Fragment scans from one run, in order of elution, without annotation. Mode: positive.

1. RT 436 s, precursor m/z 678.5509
#m/z	intensité
102.069	15
119.087	16
173.066	14
174.001	12
175.130	14
177.114	14
178.124	13
180.112	12
239.237	14
242.257	16
243.099	12
283.264	19
294.111	14
308.267	13
315.190	17
337.105	366
337.304	18
338.108	124
339.113	18
364.710	12
365.070	12
365.136	1000
366.138	204
367.139	37
417.867	13
504.696	14
632.201	14
651.015	13
657.515	18
658.509	25
665.948	15
671.547	14
674.525	42
675.525	50
676.544	24

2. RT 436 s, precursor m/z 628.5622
#m/z	intensité
89.056	42
117.091	42
133.086	371
161.110	54
166.089	44
177.114	108
190.783	58
199.128	41
219.118	41
229.808	52
266.169	44
267.174	46
285.281	143
286.282	64
287.140	44
287.298	62
298.200	50
309.193	58
318.023	44
327.197	71
329.304	129
330.303	46
353.154	46
371.234	75
373.340	71
397.246	46
415.253	185
416.254	44
611.475	1000
612.477	398
613.476	108
614.502	50
625.458	54
625.938	48
626.408	44
626.470	46

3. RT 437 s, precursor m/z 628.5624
#m/z	intensité
117.090	18
127.145	29
133.087	194
134.090	32
161.119	15
177.113	177
178.115	20
197.226	32
221.140	87
241.249	48
265.165	61
266.172	27
283.176	26
285.279	155
286.280	30
309.190	86
327.204	33
329.304	110
330.307	20
353.217	40
371.229	20
373.337	18
415.253	121
416.262	17
417.362	14
435.371	17
461.378	18
479.385	19
505.410	18
523.416	28
567.443	30
611.473	1000
612.474	340
613.474	70
614.477	18

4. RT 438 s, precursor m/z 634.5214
#m/z	intensité
117.090	333
177.107	701
232.128	421
243.118	386
266.151	438
270.149	351
297.949	351
307.268	281
309.193	351
317.130	386
322.189	438
325.210	333
332.309	351
337.109	474
338.118	333
361.255	421
365.136	877
371.239	368
374.341	456
379.018	368
437.240	351
448.213	351
499.168	333
586.035	368
590.853	351
597.362	561
613.482	509
614.491	1000
621.796	456
630.493	684
631.515	666
632.453	298
632.526	351
633.015	351

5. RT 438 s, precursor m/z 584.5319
#m/z	intensité
89.058	34
97.097	29
133.086	130
168.103	27
177.112	143
178.112	55
191.096	31
219.124	27
221.140	68
222.148	29
233.176	35
239.142	30
241.252	51
265.163	52
285.278	169
286.286	27
309.191	65
327.197	48
329.303	90
330.312	125
331.233	31
331.306	27
345.226	27
354.220	29
371.227	194
372.228	58
391.284	29
391.351	30
459.761	35
479.389	36
509.406	27
511.746	35
567.445	1000
568.450	278
569.448	101
582.364	27

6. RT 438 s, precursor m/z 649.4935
#m/z	intensité
149.054	30
149.095	33
201.155	27
262.119	30
271.199	30
283.262	44
295.689	27
309.165	27
314.865	31
316.041	30
337.105	1000
338.107	218
339.103	25
384.206	28
411.663	34
600.987	28
633.446	34
641.719	31
643.939	30

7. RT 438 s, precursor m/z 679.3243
#m/z	intensité
144.079	19
163.987	19
175.120	20
183.096	21
229.139	17
245.162	25
257.156	17
265.163	17
299.988	18
333.172	16
335.983	16
337.105	484
337.202	19
338.109	95
339.099	20
340.109	11
355.111	19
357.280	16
365.136	1000
366.139	256
366.347	11
367.144	38
426.925	16
459.675	20
545.537	17
579.321	16
662.438	16
663.062	17
664.312	16
668.978	20
676.481	16
676.921	17
677.417	16
677.476	97

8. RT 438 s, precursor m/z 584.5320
#m/z	intensité
113.134	15
117.089	22
133.086	221
134.091	19
135.100	16
161.113	17
162.118	15
177.112	170
178.114	18
195.119	14
197.226	41
221.139	96
222.136	38
241.252	43
242.257	16
265.164	59
266.170	19
283.173	19
285.279	135
286.279	43
309.190	24
327.199	34
329.305	84
330.311	32
353.215	24
371.227	156
372.231	31
435.374	28
436.364	15
523.420	35
524.431	20
549.428	19
567.446	1000
568.451	305
569.450	89
570.458	19

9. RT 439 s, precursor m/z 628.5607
#m/z	intensité
89.063	74
105.032	68
126.088	62
133.087	188
134.083	68
179.112	71
205.145	65
213.217	65
221.139	101
248.975	65
265.164	188
266.172	77
283.258	143
285.282	158
286.284	182
309.189	77
309.197	74
310.195	74
313.191	74
318.218	68
327.201	65
329.307	214
330.306	98
365.132	71
391.344	74
415.306	80
417.357	65
418.358	113
421.361	65
432.382	65
492.753	65
523.425	71
567.448	83
611.473	1000
612.470	265
613.481	164

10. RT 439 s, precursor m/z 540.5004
#m/z	intensité
108.084	29
128.148	27
133.086	76
141.159	27
152.998	33
177.111	146
179.107	28
197.224	45
221.139	87
239.149	44
241.256	40
249.947	32
260.159	37
281.207	27
283.175	61
285.282	119
286.284	26
309.193	37
327.200	193
328.203	61
329.305	120
330.303	67
341.215	27
357.197	32
373.341	31
417.952	27
435.364	63
479.382	45
489.501	27
507.487	29
523.066	32
523.420	1000
524.424	323
525.422	97
529.497	32
538.188	29

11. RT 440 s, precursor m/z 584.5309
#m/z	intensité
97.099	39
109.102	39
133.086	126
133.113	37
135.102	36
149.098	36
177.113	145
197.227	68
198.225	43
199.127	41
221.141	94
241.260	63
265.166	54
266.161	36
283.178	70
285.281	129
287.288	61
329.299	119
329.337	36
353.210	37
356.202	37
365.139	48
371.227	143
372.227	128
373.324	49
399.766	46
480.398	37
486.760	39
494.272	36
517.176	44
523.415	51
535.364	44
567.448	1000
568.450	416
569.453	75
579.695	41

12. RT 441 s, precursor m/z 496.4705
#m/z	intensité
117.091	19
131.086	11
133.086	194
134.089	26
142.169	11
177.113	101
178.118	26
184.069	11
189.104	13
195.125	10
197.225	47
198.227	11
221.138	42
239.153	15
240.154	11
241.255	46
251.204	11
261.107	11
265.164	16
283.175	272
284.179	28
285.277	130
286.280	28
329.305	69
330.304	27
373.326	15
374.333	11
391.340	26
435.367	26
436.365	17
438.372	11
455.329	13
479.395	1000
480.400	314
481.395	53
482.387	14

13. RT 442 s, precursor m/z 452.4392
#m/z	intensité
112.121	17
113.128	21
114.134	15
125.133	17
127.146	16
133.086	171
134.091	31
151.096	28
177.112	89
195.122	18
197.223	35
221.140	39
222.144	15
239.150	244
240.154	61
241.157	23
241.253	41
246.890	15
285.280	103
286.285	31
324.162	15
326.177	15
329.305	43
330.312	23
347.309	25
347.337	18
391.334	26
391.395	16
395.358	20
413.392	15
435.180	22
435.316	16
435.369	1000
436.370	341
437.375	77
438.373	16

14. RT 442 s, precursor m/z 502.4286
#m/z	intensité
202.962	852
226.110	889
233.123	704
266.197	778
269.852	778
280.032	1000
282.810	704
283.265	963
352.729	889
353.196	704
371.052	704
429.291	963
473.547	889
499.013	815
499.342	741

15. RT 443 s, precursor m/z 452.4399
#m/z	intensité
89.059	46
97.101	44
100.088	51
133.085	297
134.092	109
135.086	40
141.115	44
151.095	38
155.100	38
155.177	46
177.112	158
189.008	48
195.124	67
195.951	42
197.225	42
211.071	46
221.140	44
237.157	44
237.224	38
239.149	667
240.153	72
241.253	88
253.181	42
285.280	257
286.285	44
329.307	63
335.048	40
337.115	46
369.312	40
381.329	46
391.336	88
435.369	1000
435.476	51
436.370	362
437.375	152
438.410	40

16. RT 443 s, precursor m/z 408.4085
#m/z	intensité
107.074	64
111.113	25
113.133	25
125.138	26
126.133	21
127.149	27
133.087	113
134.091	40
135.001	28
141.165	25
151.093	27
155.178	46
177.113	214
178.115	25
195.124	468
196.128	53
197.225	39
209.084	30
241.252	33
269.131	26
285.278	25
287.288	23
308.991	27
313.143	23
337.195	24
343.795	21
346.698	24
347.317	27
365.135	21
366.136	29
373.254	24
388.216	21
391.342	1000
392.345	516
393.349	86
394.353	22

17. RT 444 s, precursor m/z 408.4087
#m/z	intensité
89.057	66
103.074	66
113.134	60
125.104	60
127.148	55
133.086	312
163.077	55
171.138	63
174.857	60
177.113	117
189.164	60
195.121	317
195.200	52
197.225	76
210.918	60
210.947	60
238.174	55
242.257	63
254.137	55
259.131	63
276.963	57
285.281	85
363.315	49
391.342	1000
392.345	295
393.347	68
405.279	60

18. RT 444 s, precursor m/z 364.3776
#m/z	intensité
105.034	108
106.035	119
107.069	157
129.014	141
133.085	265
139.144	108
151.097	962
163.077	103
164.080	119
165.084	124
197.238	130
199.030	103
243.102	249
244.100	114
246.862	103
261.035	114
283.888	97
285.271	81
303.237	119
307.134	124
325.206	124
327.147	103
347.316	1000
348.316	178
349.320	103

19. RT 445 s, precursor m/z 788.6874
#m/z	intensité
115.112	565
116.114	339
135.119	355
173.153	597
174.155	258
175.134	306
182.997	371
184.212	339
217.192	323
231.196	822
232.195	323
233.178	403
249.201	306
278.076	355
289.237	1000
290.235	258
291.222	274
292.219	306
337.099	355
350.265	306
361.233	306
365.129	210
371.040	323
423.326	339
426.281	306
451.329	323
464.784	306
531.324	371
573.665	339
581.444	306
744.513	371
772.585	532
772.634	581
772.984	339
773.612	210

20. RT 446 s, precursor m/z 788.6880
#m/z	intensité
97.099	339
115.111	677
117.090	292
173.156	677
191.165	339
221.142	354
231.194	954
233.176	477
249.202	292
279.234	323
283.262	308
289.234	554
305.162	369
321.886	339
337.105	292
347.276	323
348.281	369
365.138	693
387.100	369
403.691	354
406.336	339
445.098	339
447.162	323
448.285	323
461.553	416
466.766	308
476.325	339
484.353	292
512.872	292
554.270	431
563.964	308
579.456	308
738.498	385
745.349	323
771.585	1000
772.581	400

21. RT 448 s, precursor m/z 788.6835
#m/z	intensité
83.050	413
105.037	500
159.135	413
161.117	478
173.156	1000
174.154	435
209.983	457
231.198	391
232.192	413
235.085	413
289.234	805
291.210	478
337.096	761
338.108	435
347.272	478
363.951	435
415.257	478
444.096	522
445.045	435
447.237	413
462.104	435
463.105	413
545.375	413
589.371	500
771.583	283
772.589	565
773.582	304

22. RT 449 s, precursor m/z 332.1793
#m/z	intensité
105.034	294
106.037	117
119.908	51
148.999	47
149.025	51
149.059	1000
150.063	143
193.092	47
223.121	49
231.100	56
281.895	65
290.031	61
302.141	56

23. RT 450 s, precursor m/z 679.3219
#m/z	intensité
97.066	17
211.244	19
236.756	17
318.208	20
329.200	16
337.106	361
337.246	16
338.108	136
339.106	29
339.249	16
363.011	24
365.136	1000
366.140	273
367.140	37
447.229	21
489.017	17
677.440	15

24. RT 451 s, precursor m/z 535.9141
#m/z	intensité
113.062	78
123.082	84
167.141	61
206.089	78
230.158	65
231.085	71
261.106	78
309.279	1000
310.281	159
350.220	68
352.251	68
355.756	65
368.238	84
384.234	94
437.340	65
457.346	320
479.223	65
505.335	68
517.863	71
524.873	327
525.374	146
527.351	288
527.852	133
528.043	68
532.268	61
532.878	74
533.386	366
533.887	346
534.391	168

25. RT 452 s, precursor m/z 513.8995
#m/z	intensité
109.101	132
121.100	85
133.083	103
166.089	98
167.141	120
177.088	94
177.120	85
210.127	90
222.127	94
249.116	107
254.121	94
256.233	103
265.257	85
270.169	90
283.168	94
287.153	103
293.188	103
309.277	1000
310.281	278
349.188	94
421.271	85
435.376	85
441.366	94
461.318	107
489.019	137
502.857	547
503.161	85
503.357	410
504.354	103
505.334	94
505.375	98
505.839	201
506.350	103
511.371	526
511.872	192
512.362	98

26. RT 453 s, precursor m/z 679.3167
#m/z	intensité
105.029	14
159.951	19
160.918	15
183.029	16
222.044	13
243.109	14
244.158	13
257.996	13
335.175	15
337.106	527
337.198	14
338.108	105
339.110	27
365.056	23
365.136	1000
366.140	243
367.143	27
367.918	14
368.145	25
368.719	15
433.275	17
447.801	14
450.945	15
581.420	17
618.989	15
631.456	13
638.305	11
677.392	14

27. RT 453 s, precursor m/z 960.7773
#m/z	intensité
89.062	62
97.105	85
101.061	59
109.102	73
121.098	59
135.114	59
143.055	67
147.114	59
173.123	62
207.206	56
242.223	62
261.116	44
264.280	56
282.847	56
291.118	59
294.944	56
309.279	1000
310.279	188
327.215	67
329.218	62
337.095	59
347.272	56
353.300	82
365.138	50
366.128	56
399.806	67
480.861	62
498.516	59
506.882	62
616.162	56
740.487	59
943.641	194
944.657	44
945.689	50
957.515	47

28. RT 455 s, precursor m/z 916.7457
#m/z	intensité
97.101	75
122.102	82
133.084	121
177.093	79
212.915	63
247.939	106
248.911	63
250.910	115
254.965	66
275.199	75
278.062	85
291.947	79
309.199	69
309.278	1000
309.330	63
310.282	362
311.286	115
317.708	63
320.980	69
321.927	151
389.941	63
441.266	100
453.950	79
543.955	151
544.285	75
545.961	94
546.941	66
556.003	75
558.293	69
563.975	151
565.964	190
677.971	356
789.996	317
808.014	109
899.639	94
900.634	163

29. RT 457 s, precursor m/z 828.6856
#m/z	intensité
97.062	52
107.085	60
109.104	60
111.046	55
115.113	107
123.120	65
126.958	57
133.088	109
137.100	47
161.148	50
173.154	253
174.163	50
178.964	57
199.128	62
231.197	109
259.092	50
309.232	65
309.278	1000
310.281	343
311.283	52
337.104	55
337.231	60
347.290	99
353.214	50
365.152	62
367.266	50
383.276	47
486.379	52
592.198	50
613.929	57
630.318	52
699.521	52
806.303	57
811.575	385
812.577	124
813.572	69

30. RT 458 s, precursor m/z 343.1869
#m/z	intensité
105.034	644
106.035	59
119.080	49
123.044	47
163.076	1000
164.079	166
165.022	64
165.078	57
197.988	52
223.139	49
261.122	62
285.030	40
302.940	59
311.217	54
316.876	67
317.386	49
331.212	49
341.110	52
341.388	49

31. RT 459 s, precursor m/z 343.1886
#m/z	intensité
95.125	37
105.034	359
106.038	35
139.011	39
163.075	1000
164.080	162
165.081	40
167.005	32
169.131	35
174.080	40
183.139	32
280.688	49
313.212	34
321.190	32
331.216	27
341.256	22

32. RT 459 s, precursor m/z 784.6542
#m/z	intensité
93.067	54
98.109	77
109.100	92
121.104	60
133.085	107
135.114	65
136.124	68
149.098	83
161.132	62
196.987	60
221.138	71
241.215	57
248.235	68
253.168	65
293.205	65
307.263	60
309.186	86
309.279	1000
310.286	375
311.284	60
314.273	60
353.308	74
365.119	74
369.300	62
399.079	57
485.378	39
488.336	74
497.433	57
507.260	54
602.773	65
619.467	54
724.261	57
758.488	83
767.550	289
768.545	42
769.549	51

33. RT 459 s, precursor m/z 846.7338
#m/z	intensité
115.111	594
116.133	324
117.093	311
123.115	297
125.021	284
153.015	311
173.152	1000
174.155	338
206.149	257
231.197	716
233.175	284
275.228	392
289.233	959
293.216	270
295.201	486
301.171	324
308.254	297
331.225	432
332.219	297
347.279	675
349.220	270
349.253	324
388.768	338
479.310	284
505.371	311
551.426	649
563.388	270
597.460	257
656.490	257
679.303	257
711.391	338
805.512	257
829.613	527
830.625	675
843.508	284
843.583	419

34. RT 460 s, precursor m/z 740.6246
#m/z	intensité
115.037	73
115.116	90
119.085	70
123.115	90
163.155	63
177.109	77
233.172	97
265.170	80
309.191	63
309.280	1000
310.283	233
320.340	83
324.681	120
335.303	73
428.241	63
441.359	60
483.946	63
571.411	77
582.917	80
665.292	67
677.408	67
681.938	70
723.521	133
724.520	237
725.518	90
737.400	47
737.495	67

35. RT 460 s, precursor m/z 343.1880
#m/z	intensité
105.034	625
163.075	1000
164.080	231
165.089	42
175.148	40
193.166	55
242.053	42
276.880	40
297.209	40
341.401	30

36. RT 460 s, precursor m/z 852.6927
#m/z	intensité
116.112	718
159.080	487
163.110	718
185.125	590
261.116	615
307.835	487
365.140	1000
427.306	333
447.288	641
505.334	872
512.867	564
570.256	538
592.900	564
673.507	487
679.490	615
760.576	692
807.995	692
831.633	513
848.659	590
849.258	513
849.671	667
850.609	385
850.665	487

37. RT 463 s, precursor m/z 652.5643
#m/z	intensité
99.082	25
139.149	26
146.112	27
147.124	23
151.117	20
163.076	21
175.136	48
221.133	23
228.135	25
243.103	21
249.176	21
276.973	23
286.910	21
293.215	22
307.151	21
309.279	207
310.286	69
337.105	1000
337.843	18
338.107	344
339.106	82
339.967	20
340.077	21
353.315	20
363.310	23
365.134	27
410.692	22
426.063	20
428.377	20
635.475	61
636.479	31
637.496	20

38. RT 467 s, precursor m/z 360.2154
#m/z	intensité
105.034	351
106.036	20
110.107	22
123.045	24
163.076	1000
163.140	26
163.181	21
164.078	152
165.077	19
290.112	21
321.215	22
322.153	25
339.217	20
343.139	21

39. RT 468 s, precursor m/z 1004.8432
#m/z	intensité
117.090	561
157.123	1000
215.170	537
216.168	463
274.217	463
319.081	512
389.288	488
558.354	585
644.311	463
644.771	463
879.093	463
987.717	707
988.723	317
992.115	366
999.232	488

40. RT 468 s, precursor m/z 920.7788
#m/z	intensité
95.011	135
112.081	135
167.934	141
211.944	146
227.175	141
232.928	197
234.963	152
236.958	197
247.929	303
250.911	214
256.960	174
267.999	141
319.936	320
320.920	163
321.928	545
322.939	141
339.943	214
341.935	292
342.921	146
389.940	214
431.944	152
433.938	275
453.949	494
483.015	141
543.958	270
545.951	225
565.970	573
566.955	152
655.957	174
657.958	225
675.983	315
677.977	1000
678.975	169
769.987	230
789.990	955
790.978	230

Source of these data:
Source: Homo sapiens
Instrument: maXis
Material: skin swab
Study: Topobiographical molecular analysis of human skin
